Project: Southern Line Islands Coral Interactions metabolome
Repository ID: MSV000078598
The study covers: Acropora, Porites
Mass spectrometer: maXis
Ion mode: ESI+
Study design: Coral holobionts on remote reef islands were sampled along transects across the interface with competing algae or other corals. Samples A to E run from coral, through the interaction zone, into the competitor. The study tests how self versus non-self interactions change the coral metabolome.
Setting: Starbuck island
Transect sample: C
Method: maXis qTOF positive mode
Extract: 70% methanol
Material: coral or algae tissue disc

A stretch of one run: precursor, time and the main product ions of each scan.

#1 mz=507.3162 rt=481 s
135.123 = 35; 162.979 = 100; 181.097 = 41
221.156 = 42; 237.112 = 36; 279.988 = 39
429.272 = 56; 489.291 = 66; 491.304 = 44
507.322 = 39

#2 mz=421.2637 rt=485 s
99.040 = 22; 125.111 = 20; 153.053 = 48
171.062 = 23; 309.130 = 78; 310.134 = 20
331.271 = 19; 333.269 = 25; 419.276 = 31
421.259 = 100

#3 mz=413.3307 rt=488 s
111.117 = 32; 125.095 = 28; 126.058 = 30
149.134 = 28; 153.054 = 100; 157.099 = 30
172.060 = 60; 227.125 = 27; 371.176 = 32
393.058 = 27

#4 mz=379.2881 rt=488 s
122.103 = 44; 123.040 = 40; 123.082 = 43
171.049 = 44; 176.900 = 45; 219.176 = 100
225.078 = 44; 235.128 = 43; 295.201 = 41
319.114 = 40

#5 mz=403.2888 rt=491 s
100.045 = 72; 133.987 = 59; 141.019 = 98
153.053 = 100; 203.172 = 63; 207.146 = 64
238.171 = 60; 291.250 = 63; 335.205 = 63
385.271 = 100

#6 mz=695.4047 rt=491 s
197.065 = 27; 231.104 = 26; 362.863 = 23
369.208 = 26; 415.255 = 27; 565.419 = 26
620.004 = 23; 631.390 = 24; 692.425 = 32
695.396 = 100

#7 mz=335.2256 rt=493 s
119.085 = 43; 125.095 = 18; 146.098 = 17
154.939 = 16; 161.141 = 16; 168.029 = 100
184.117 = 17; 201.044 = 19; 224.125 = 26
318.243 = 16

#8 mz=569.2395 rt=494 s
78.030 = 75; 125.019 = 78; 151.152 = 80
158.964 = 97; 215.078 = 86; 216.036 = 88
241.120 = 98; 290.174 = 100; 485.210 = 82
567.354 = 85

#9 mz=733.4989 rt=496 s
113.062 = 8; 336.221 = 10; 403.316 = 20
418.293 = 15; 419.287 = 11; 420.338 = 8
421.252 = 100; 422.261 = 27; 423.265 = 25
424.253 = 12

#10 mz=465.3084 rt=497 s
98.989 = 47; 111.119 = 26; 135.074 = 24
140.995 = 100; 197.023 = 43; 235.134 = 27
291.239 = 38; 391.135 = 25; 419.830 = 25
463.308 = 93

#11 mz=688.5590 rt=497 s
279.110 = 27; 323.158 = 28; 335.189 = 33
335.219 = 67; 349.276 = 26; 375.246 = 58
375.305 = 28; 376.317 = 100; 377.326 = 40
630.409 = 26

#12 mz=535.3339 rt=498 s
104.108 = 46; 123.079 = 34; 184.075 = 100
236.163 = 52; 335.179 = 44; 363.292 = 38
423.199 = 47; 445.255 = 40; 533.272 = 34
533.333 = 97

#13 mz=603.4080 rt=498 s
179.067 = 30; 182.094 = 40; 220.931 = 30
291.224 = 53; 293.128 = 31; 335.221 = 100
440.230 = 31; 543.379 = 39; 587.225 = 31
603.403 = 73

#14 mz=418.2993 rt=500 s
125.064 = 89; 125.104 = 59; 154.090 = 68
165.127 = 64; 177.051 = 61; 177.136 = 59
306.166 = 100; 329.228 = 93; 341.177 = 62
367.270 = 61

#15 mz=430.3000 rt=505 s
147.124 = 100; 169.110 = 97; 181.048 = 82
189.131 = 82; 214.168 = 77; 263.100 = 81
285.151 = 81; 306.188 = 81; 316.846 = 95
427.331 = 100

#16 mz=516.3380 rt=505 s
202.120 = 60; 220.138 = 38; 248.126 = 100
266.142 = 89; 303.168 = 36; 344.181 = 37
404.203 = 56; 405.233 = 36; 456.306 = 38
456.373 = 39

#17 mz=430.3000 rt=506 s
159.121 = 25; 183.095 = 29; 217.052 = 26
262.126 = 25; 318.163 = 100; 318.211 = 30
367.973 = 28; 375.336 = 36; 402.210 = 32
428.324 = 35

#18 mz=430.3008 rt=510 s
90.981 = 8; 142.060 = 8; 149.054 = 8
317.767 = 9; 318.167 = 100; 319.169 = 19
320.169 = 12; 374.233 = 12; 375.225 = 11
428.327 = 20

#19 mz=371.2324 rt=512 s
109.100 = 82; 111.080 = 100; 119.085 = 65
125.140 = 70; 131.082 = 65; 147.079 = 61
247.103 = 65; 279.130 = 67; 303.134 = 65
332.716 = 63

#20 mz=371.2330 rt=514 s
110.976 = 90; 113.062 = 75; 123.115 = 70
139.078 = 75; 197.082 = 68; 231.205 = 69
239.094 = 100; 266.082 = 75; 279.170 = 70
329.197 = 70

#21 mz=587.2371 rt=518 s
125.094 = 36; 171.116 = 37; 176.083 = 32
289.134 = 33; 306.275 = 100; 462.363 = 38
543.235 = 57; 585.333 = 42; 585.408 = 51
585.415 = 51

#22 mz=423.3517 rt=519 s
90.977 = 83; 111.117 = 79; 124.930 = 81
163.144 = 81; 179.091 = 81; 211.149 = 100
218.203 = 86; 221.147 = 79; 335.663 = 89
421.231 = 97

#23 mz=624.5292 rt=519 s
163.146 = 100; 263.129 = 83; 280.092 = 80
283.190 = 88; 320.153 = 92; 351.190 = 77
421.253 = 77; 562.349 = 70; 622.429 = 71
622.499 = 72

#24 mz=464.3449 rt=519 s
121.024 = 22; 149.094 = 26; 167.105 = 32
183.073 = 20; 191.106 = 100; 232.134 = 26
238.113 = 20; 250.147 = 84; 251.153 = 27
352.211 = 32

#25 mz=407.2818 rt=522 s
107.087 = 42; 125.026 = 46; 136.059 = 54
163.143 = 41; 215.098 = 41; 237.107 = 47
295.149 = 100; 297.166 = 54; 364.093 = 45
405.299 = 46

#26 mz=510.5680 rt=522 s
181.054 = 14; 181.083 = 12; 223.132 = 12
254.280 = 16; 286.312 = 15; 321.233 = 13
492.548 = 20; 507.440 = 15; 508.322 = 15
510.562 = 100

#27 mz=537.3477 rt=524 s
193.048 = 48; 204.140 = 99; 213.078 = 70
236.128 = 100; 425.201 = 47; 475.295 = 66
477.319 = 61; 497.266 = 49; 534.414 = 46
535.329 = 95

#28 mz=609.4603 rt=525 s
195.203 = 46; 234.162 = 46; 267.125 = 41
277.178 = 60; 297.214 = 45; 316.233 = 41
472.371 = 41; 584.816 = 40; 607.406 = 100
607.466 = 43

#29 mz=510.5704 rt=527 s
138.134 = 67; 191.184 = 61; 193.049 = 72
218.171 = 75; 251.067 = 61; 254.286 = 92
445.327 = 65; 493.552 = 100; 507.306 = 71
508.328 = 72

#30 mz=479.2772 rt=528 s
111.113 = 24; 149.133 = 23; 181.019 = 24
225.191 = 26; 237.113 = 23; 407.227 = 24
425.198 = 23; 477.360 = 24; 477.399 = 26
479.271 = 100

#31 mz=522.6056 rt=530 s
110.102 = 75; 113.060 = 82; 123.117 = 82
169.050 = 82; 277.003 = 79; 321.121 = 90
350.214 = 73; 423.222 = 78; 519.379 = 100
520.366 = 75

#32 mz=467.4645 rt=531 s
151.074 = 54; 174.005 = 34; 203.104 = 35
207.064 = 50; 223.092 = 45; 433.421 = 35
449.445 = 99; 450.442 = 100; 465.259 = 54
467.458 = 39

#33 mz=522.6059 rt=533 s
123.044 = 100; 128.960 = 50; 198.223 = 59
207.057 = 81; 350.158 = 52; 352.221 = 58
381.305 = 52; 441.337 = 52; 520.446 = 53
520.484 = 56

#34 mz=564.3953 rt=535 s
226.952 = 84; 371.257 = 36; 392.237 = 53
393.241 = 42; 482.385 = 80; 504.369 = 100
505.371 = 36; 561.313 = 36; 561.363 = 53
562.374 = 43

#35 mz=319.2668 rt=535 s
107.086 = 64; 117.074 = 57; 119.086 = 85
121.100 = 53; 133.097 = 60; 147.116 = 100
149.132 = 58; 177.163 = 69; 246.227 = 55
259.205 = 67

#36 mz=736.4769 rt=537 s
184.077 = 69; 272.937 = 51; 401.341 = 80
404.249 = 60; 423.230 = 52; 463.294 = 57
594.436 = 58; 654.451 = 93; 676.435 = 100
733.522 = 56

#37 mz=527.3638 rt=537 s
161.063 = 38; 167.073 = 46; 183.066 = 48
185.080 = 49; 186.084 = 54; 207.069 = 50
221.118 = 56; 225.074 = 100; 236.118 = 45
264.125 = 63

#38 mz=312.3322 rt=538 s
96.089 = 71; 109.104 = 98; 117.106 = 74
124.970 = 83; 156.008 = 83; 160.823 = 93
215.113 = 100; 229.063 = 64; 253.108 = 69
268.261 = 78

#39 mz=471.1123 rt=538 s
116.054 = 92; 132.982 = 15; 154.132 = 16
155.107 = 15; 172.116 = 100; 173.119 = 24
270.270 = 16; 286.024 = 24; 399.107 = 15
400.786 = 15

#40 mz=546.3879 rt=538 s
185.079 = 42; 207.066 = 33; 225.073 = 91
377.192 = 51; 434.249 = 47; 437.218 = 42
489.318 = 100; 490.335 = 34; 543.436 = 87
544.365 = 88

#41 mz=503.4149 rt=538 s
273.170 = 33; 279.080 = 39; 391.199 = 47
393.224 = 33; 394.229 = 36; 431.244 = 36
445.343 = 41; 500.380 = 46; 500.409 = 39
501.384 = 100

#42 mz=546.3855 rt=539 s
165.057 = 65; 225.077 = 59; 281.139 = 55
377.191 = 60; 432.234 = 71; 434.249 = 100
485.398 = 68; 489.315 = 57; 544.371 = 77
544.434 = 67

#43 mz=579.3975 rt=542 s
127.113 = 17; 209.130 = 17; 238.108 = 43
253.197 = 18; 263.200 = 18; 265.149 = 17
333.301 = 17; 467.270 = 36; 576.391 = 51
577.369 = 100

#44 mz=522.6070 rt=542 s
109.102 = 81; 163.110 = 78; 167.071 = 70
212.137 = 70; 263.161 = 73; 279.236 = 70
293.172 = 100; 339.148 = 79; 360.180 = 73
391.241 = 90

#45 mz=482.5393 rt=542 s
104.105 = 31; 107.052 = 34; 123.117 = 54
163.080 = 33; 254.284 = 100; 282.311 = 34
422.690 = 40; 464.449 = 37; 464.514 = 35
480.504 = 34

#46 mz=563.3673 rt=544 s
179.071 = 57; 197.080 = 100; 198.082 = 21
215.086 = 25; 226.952 = 40; 239.092 = 23
503.241 = 44; 560.395 = 44; 560.439 = 36
561.398 = 36

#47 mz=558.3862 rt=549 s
197.081 = 34; 234.112 = 56; 236.129 = 35
239.085 = 31; 252.118 = 25; 334.124 = 29
446.248 = 100; 447.252 = 83; 448.268 = 88
500.378 = 45

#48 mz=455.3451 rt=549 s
123.044 = 8; 125.062 = 18; 135.044 = 11
153.055 = 100; 167.143 = 8; 171.067 = 15
172.062 = 9; 179.147 = 9; 191.173 = 10
367.256 = 10

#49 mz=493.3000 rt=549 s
109.100 = 79; 145.099 = 97; 164.085 = 100
207.206 = 85; 220.927 = 98; 335.263 = 84
375.294 = 80; 432.293 = 80; 434.818 = 90
491.410 = 92

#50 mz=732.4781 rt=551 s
175.139 = 30; 226.969 = 29; 279.119 = 37
310.302 = 34; 477.315 = 100; 478.324 = 47
670.432 = 32; 729.496 = 42; 730.451 = 65
732.470 = 98

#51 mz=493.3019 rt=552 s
66.936 = 74; 137.094 = 62; 137.137 = 60
139.071 = 61; 167.066 = 65; 195.181 = 61
447.287 = 69; 490.295 = 100; 491.301 = 78
493.298 = 72

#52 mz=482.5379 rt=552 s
154.057 = 47; 155.066 = 40; 254.282 = 79
258.282 = 76; 282.319 = 88; 366.193 = 42
464.519 = 100; 479.327 = 41; 480.336 = 61
480.508 = 59

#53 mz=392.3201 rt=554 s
114.085 = 29; 122.057 = 100; 123.062 = 29
149.024 = 93; 149.133 = 31; 171.059 = 29
191.175 = 28; 221.150 = 28; 252.153 = 28
390.255 = 66

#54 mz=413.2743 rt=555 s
123.087 = 28; 125.099 = 25; 149.094 = 27
189.016 = 100; 189.092 = 90; 190.095 = 39
217.121 = 44; 283.168 = 26; 301.140 = 27
302.143 = 28

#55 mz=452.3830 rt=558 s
123.042 = 41; 125.064 = 42; 136.116 = 38
148.082 = 46; 301.142 = 45; 392.268 = 37
413.268 = 100; 449.296 = 49; 450.502 = 37
452.385 = 49

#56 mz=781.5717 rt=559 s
184.080 = 18; 355.200 = 11; 391.284 = 100
392.281 = 12; 413.266 = 66; 414.272 = 35
417.369 = 41; 418.367 = 13; 445.369 = 25
779.515 = 23

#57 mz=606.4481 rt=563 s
217.118 = 40; 235.136 = 36; 258.150 = 60
276.158 = 100; 304.150 = 54; 322.163 = 91
336.178 = 84; 434.289 = 69; 603.456 = 47
604.472 = 43

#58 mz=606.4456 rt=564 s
237.144 = 33; 258.148 = 100; 259.144 = 50
276.160 = 90; 322.165 = 67; 336.183 = 81
337.176 = 36; 364.175 = 49; 434.291 = 82
494.314 = 36

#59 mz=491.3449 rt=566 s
102.859 = 43; 113.132 = 41; 165.093 = 47
319.188 = 43; 379.205 = 100; 380.202 = 40
488.402 = 48; 489.315 = 52; 489.337 = 66
489.392 = 59

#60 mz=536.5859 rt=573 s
123.121 = 13; 233.114 = 17; 267.118 = 16
329.200 = 14; 366.908 = 18; 492.543 = 14
495.255 = 22; 495.303 = 22; 533.477 = 17
536.580 = 100

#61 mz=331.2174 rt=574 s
104.017 = 70; 105.069 = 70; 117.067 = 70
134.063 = 100; 192.073 = 72; 215.089 = 68
236.185 = 67; 249.112 = 67; 273.134 = 58
314.285 = 63

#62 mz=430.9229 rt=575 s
111.077 = 26; 158.965 = 91; 175.126 = 26
226.951 = 100; 239.152 = 26; 345.244 = 27
429.260 = 92; 429.303 = 50; 429.332 = 55
429.371 = 33

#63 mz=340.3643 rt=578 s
111.044 = 47; 123.113 = 57; 155.110 = 53
156.108 = 51; 195.061 = 54; 215.005 = 63
242.244 = 54; 272.332 = 48; 285.107 = 58
338.340 = 100

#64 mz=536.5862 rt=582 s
155.097 = 50; 254.295 = 52; 279.230 = 57
282.319 = 98; 492.548 = 100; 533.264 = 57
533.396 = 59; 533.828 = 55; 534.393 = 69
534.424 = 61

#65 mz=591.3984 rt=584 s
109.100 = 60; 211.060 = 93; 419.237 = 84
479.254 = 67; 531.359 = 100; 532.372 = 55
589.415 = 55; 589.463 = 81; 589.475 = 81
589.512 = 74

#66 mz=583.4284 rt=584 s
151.075 = 8; 161.057 = 6; 179.071 = 30
180.072 = 9; 197.082 = 10; 207.066 = 21
225.076 = 100; 226.079 = 12; 243.090 = 5
581.354 = 6

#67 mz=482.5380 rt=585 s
123.118 = 8; 226.250 = 9; 254.281 = 14
255.289 = 10; 256.261 = 9; 258.278 = 10
414.237 = 7; 464.522 = 14; 465.515 = 13
480.516 = 100

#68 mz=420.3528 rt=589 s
114.091 = 41; 122.057 = 100; 123.066 = 15
127.037 = 19; 293.134 = 15; 317.189 = 14
353.226 = 16; 360.324 = 18; 418.292 = 14
420.349 = 24

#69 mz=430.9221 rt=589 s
158.964 = 100; 172.115 = 24; 189.163 = 26
205.117 = 23; 226.951 = 35; 335.124 = 25
387.287 = 30; 412.269 = 24; 429.265 = 25
429.299 = 50

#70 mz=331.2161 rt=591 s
107.095 = 18; 123.038 = 19; 163.110 = 19
202.129 = 17; 214.046 = 15; 214.870 = 20
240.275 = 18; 263.138 = 17; 329.204 = 23
331.211 = 100

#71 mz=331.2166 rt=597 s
91.053 = 71; 111.084 = 71; 169.080 = 92
171.114 = 77; 175.028 = 75; 177.033 = 71
211.077 = 90; 263.158 = 90; 273.108 = 100
304.154 = 71

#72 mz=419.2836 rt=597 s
165.063 = 86; 200.100 = 78; 219.137 = 80
274.118 = 75; 291.151 = 75; 349.198 = 78
357.191 = 76; 417.199 = 80; 417.209 = 100
417.298 = 83

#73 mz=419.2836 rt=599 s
193.212 = 44; 205.120 = 43; 229.103 = 43
249.178 = 66; 263.157 = 43; 359.262 = 44
387.185 = 42; 401.217 = 42; 417.259 = 42
417.290 = 100

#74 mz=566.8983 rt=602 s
158.963 = 41; 226.952 = 100; 267.024 = 18
394.681 = 18; 465.515 = 21; 520.583 = 36
563.373 = 39; 564.380 = 49; 564.492 = 18
565.316 = 26

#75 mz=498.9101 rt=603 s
158.965 = 36; 211.161 = 9; 226.952 = 100
286.037 = 10; 403.396 = 10; 495.575 = 9
496.330 = 25; 496.548 = 13; 496.797 = 10
497.246 = 10

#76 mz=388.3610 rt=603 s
107.970 = 65; 164.113 = 69; 165.061 = 94
204.086 = 75; 226.792 = 68; 263.100 = 68
263.163 = 100; 345.226 = 69; 386.257 = 66
386.304 = 71

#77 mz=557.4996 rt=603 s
226.946 = 72; 377.031 = 52; 489.313 = 54
497.443 = 65; 513.451 = 84; 534.905 = 50
555.405 = 100; 555.447 = 94; 555.473 = 72
555.820 = 58

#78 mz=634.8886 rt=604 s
158.966 = 23; 193.082 = 13; 226.951 = 100
227.956 = 18; 305.176 = 19; 362.926 = 20
379.218 = 16; 516.452 = 14; 631.554 = 20
633.337 = 14

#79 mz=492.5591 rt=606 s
97.103 = 96; 119.085 = 100; 226.118 = 85
239.085 = 66; 242.287 = 76; 277.142 = 79
289.099 = 87; 489.416 = 73; 490.286 = 93
490.798 = 66

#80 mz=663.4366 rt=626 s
164.077 = 24; 171.142 = 28; 226.076 = 26
226.952 = 42; 336.996 = 27; 660.581 = 38
661.397 = 46; 661.461 = 100; 661.534 = 74
663.433 = 76

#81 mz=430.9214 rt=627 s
158.963 = 93; 206.957 = 52; 226.950 = 100
249.115 = 53; 305.130 = 62; 307.122 = 50
361.235 = 46; 370.038 = 51; 373.232 = 70
429.273 = 70

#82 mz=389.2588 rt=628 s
97.069 = 11; 109.100 = 10; 137.097 = 18
149.028 = 10; 163.153 = 11; 178.984 = 13
249.109 = 10; 387.217 = 17; 387.252 = 10
389.253 = 100

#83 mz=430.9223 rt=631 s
158.964 = 79; 194.112 = 20; 226.953 = 100
227.956 = 29; 283.169 = 20; 397.705 = 20
415.312 = 21; 429.213 = 27; 429.265 = 61
429.328 = 38

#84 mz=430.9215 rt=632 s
158.964 = 100; 226.952 = 98; 331.131 = 26
375.333 = 29; 413.719 = 21; 429.227 = 31
429.255 = 35; 429.305 = 35; 429.317 = 35
429.368 = 24

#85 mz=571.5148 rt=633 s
163.072 = 28; 165.104 = 31; 222.140 = 30
292.130 = 26; 514.463 = 37; 540.331 = 25
555.434 = 25; 568.332 = 29; 569.450 = 39
569.489 = 100

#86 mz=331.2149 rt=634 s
91.061 = 86; 167.107 = 80; 201.041 = 78
214.800 = 69; 273.160 = 100; 275.147 = 73
319.806 = 90; 328.875 = 69; 329.198 = 80
329.229 = 100

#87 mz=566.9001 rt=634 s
158.963 = 32; 226.951 = 100; 299.320 = 14
371.236 = 13; 399.249 = 11; 563.381 = 47
564.375 = 20; 565.326 = 14; 565.358 = 19
565.368 = 13

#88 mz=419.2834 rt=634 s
132.982 = 58; 155.060 = 49; 158.967 = 77
206.132 = 55; 235.132 = 91; 236.126 = 53
249.198 = 62; 333.168 = 68; 333.247 = 49
417.299 = 100

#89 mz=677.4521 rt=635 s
192.844 = 62; 420.229 = 55; 494.571 = 100
607.244 = 65; 612.577 = 56; 616.487 = 77
617.452 = 62; 674.551 = 56; 675.440 = 58
675.498 = 87

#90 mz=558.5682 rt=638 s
237.121 = 74; 265.111 = 93; 268.310 = 74
277.121 = 85; 321.239 = 74; 357.146 = 71
434.892 = 74; 503.464 = 74; 554.876 = 88
555.468 = 100

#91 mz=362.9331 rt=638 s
158.962 = 50; 226.951 = 34; 246.230 = 16
250.115 = 15; 259.035 = 18; 275.195 = 24
301.145 = 16; 319.117 = 16; 361.218 = 50
361.268 = 100

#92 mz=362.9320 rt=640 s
158.964 = 87; 226.953 = 41; 257.174 = 14
278.186 = 16; 305.210 = 14; 305.773 = 15
361.124 = 15; 361.165 = 15; 361.233 = 45
361.271 = 100

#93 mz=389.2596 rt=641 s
123.117 = 71; 193.082 = 85; 205.151 = 50
215.826 = 49; 253.140 = 85; 273.177 = 69
277.143 = 59; 331.193 = 78; 345.239 = 50
387.229 = 100

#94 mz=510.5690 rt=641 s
158.963 = 40; 227.107 = 30; 254.288 = 90
282.316 = 45; 309.066 = 35; 492.545 = 48
494.557 = 40; 507.328 = 100; 508.333 = 57
508.551 = 75

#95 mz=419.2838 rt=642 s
193.086 = 81; 215.122 = 47; 216.918 = 50
263.126 = 68; 293.132 = 57; 319.121 = 51
359.232 = 48; 401.296 = 72; 417.247 = 77
417.294 = 100

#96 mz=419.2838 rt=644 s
200.117 = 74; 221.106 = 86; 231.035 = 55
249.185 = 59; 303.218 = 61; 347.204 = 55
361.226 = 55; 361.296 = 69; 417.234 = 100
417.300 = 83

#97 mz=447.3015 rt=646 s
175.954 = 28; 208.152 = 27; 235.091 = 25
243.136 = 25; 291.158 = 27; 354.237 = 31
422.260 = 29; 445.259 = 69; 445.330 = 58
445.365 = 100

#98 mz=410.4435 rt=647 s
97.063 = 27; 142.160 = 29; 158.154 = 100
159.160 = 28; 184.174 = 25; 186.191 = 27
207.063 = 27; 303.152 = 27; 408.199 = 24
410.438 = 85

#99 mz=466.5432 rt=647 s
111.044 = 33; 123.119 = 33; 241.163 = 37
242.283 = 45; 243.297 = 32; 263.119 = 32
296.319 = 35; 463.300 = 95; 464.256 = 41
464.303 = 100

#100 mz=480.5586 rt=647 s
119.046 = 62; 181.080 = 81; 216.930 = 57
242.280 = 62; 265.138 = 57; 277.178 = 77
295.152 = 58; 471.381 = 58; 477.338 = 57
478.329 = 100

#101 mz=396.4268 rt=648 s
109.100 = 7; 126.132 = 7; 151.113 = 8
154.156 = 17; 172.170 = 100; 175.107 = 9
186.188 = 13; 200.199 = 11; 247.165 = 7
337.222 = 6

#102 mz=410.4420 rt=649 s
97.857 = 24; 123.042 = 20; 126.128 = 20
138.124 = 23; 158.153 = 100; 159.154 = 26
223.144 = 20; 245.151 = 20; 351.171 = 20
364.389 = 20

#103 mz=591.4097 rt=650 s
121.066 = 32; 123.044 = 29; 209.118 = 29
265.182 = 28; 529.417 = 48; 544.475 = 32
556.518 = 29; 588.497 = 38; 589.449 = 100
589.537 = 31

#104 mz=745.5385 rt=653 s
99.054 = 39; 403.329 = 41; 471.442 = 43
494.564 = 100; 741.598 = 40; 741.628 = 41
741.669 = 74; 742.523 = 41; 742.598 = 57
743.599 = 69

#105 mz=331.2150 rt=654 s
99.082 = 10; 119.094 = 10; 123.084 = 8
141.087 = 8; 165.060 = 9; 174.124 = 8
191.065 = 8; 275.164 = 8; 329.182 = 8
331.213 = 100

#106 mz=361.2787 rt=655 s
123.040 = 22; 133.026 = 23; 137.099 = 26
158.963 = 100; 178.989 = 24; 189.059 = 28
189.130 = 25; 303.117 = 24; 313.196 = 39
361.274 = 37

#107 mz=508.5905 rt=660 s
254.288 = 55; 256.255 = 53; 256.304 = 66
284.291 = 55; 505.340 = 89; 505.523 = 50
506.301 = 72; 506.344 = 100; 506.425 = 69
506.568 = 74

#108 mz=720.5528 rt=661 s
97.065 = 41; 226.950 = 90; 243.940 = 46
592.411 = 44; 608.419 = 100; 609.420 = 40
717.462 = 51; 717.533 = 43; 717.577 = 41
718.827 = 71

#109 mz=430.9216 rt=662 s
75.021 = 13; 158.965 = 100; 215.121 = 12
226.954 = 44; 313.179 = 12; 373.118 = 13
375.331 = 12; 429.248 = 12; 429.283 = 17
429.315 = 13

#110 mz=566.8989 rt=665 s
115.075 = 11; 158.964 = 82; 226.951 = 100
282.316 = 25; 521.581 = 12; 536.282 = 13
563.378 = 36; 564.378 = 22; 565.361 = 14
565.391 = 15

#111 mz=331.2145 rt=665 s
109.067 = 56; 125.097 = 56; 148.041 = 100
174.087 = 62; 243.142 = 66; 274.148 = 62
275.124 = 57; 292.167 = 65; 314.109 = 57
329.161 = 57

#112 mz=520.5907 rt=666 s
111.117 = 45; 254.294 = 55; 270.315 = 57
284.292 = 46; 461.315 = 65; 517.383 = 100
518.350 = 49; 518.412 = 78; 518.566 = 78
518.810 = 45

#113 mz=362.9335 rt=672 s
158.965 = 100; 165.058 = 22; 223.096 = 21
226.949 = 84; 291.147 = 20; 293.136 = 20
305.208 = 25; 361.162 = 48; 361.230 = 88
361.267 = 66

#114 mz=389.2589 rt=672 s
126.096 = 61; 163.078 = 57; 180.120 = 52
181.051 = 57; 253.146 = 79; 333.169 = 77
357.086 = 53; 373.306 = 55; 387.238 = 100
387.281 = 59

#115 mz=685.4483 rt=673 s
158.964 = 62; 221.042 = 68; 239.051 = 49
241.071 = 95; 253.232 = 48; 259.086 = 80
313.124 = 65; 683.426 = 80; 683.557 = 73
683.631 = 100

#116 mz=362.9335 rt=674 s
90.979 = 28; 105.043 = 22; 113.062 = 18
139.073 = 19; 158.963 = 100; 226.949 = 67
293.166 = 19; 361.172 = 40; 361.237 = 74
361.270 = 89

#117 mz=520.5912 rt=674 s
211.093 = 71; 242.274 = 69; 282.311 = 66
449.246 = 78; 450.250 = 50; 478.290 = 61
517.349 = 100; 518.338 = 59; 518.550 = 59
518.844 = 58

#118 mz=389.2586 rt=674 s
121.105 = 46; 149.022 = 84; 236.139 = 52
249.108 = 48; 277.134 = 53; 332.132 = 45
341.197 = 79; 349.261 = 45; 387.238 = 100
387.282 = 46
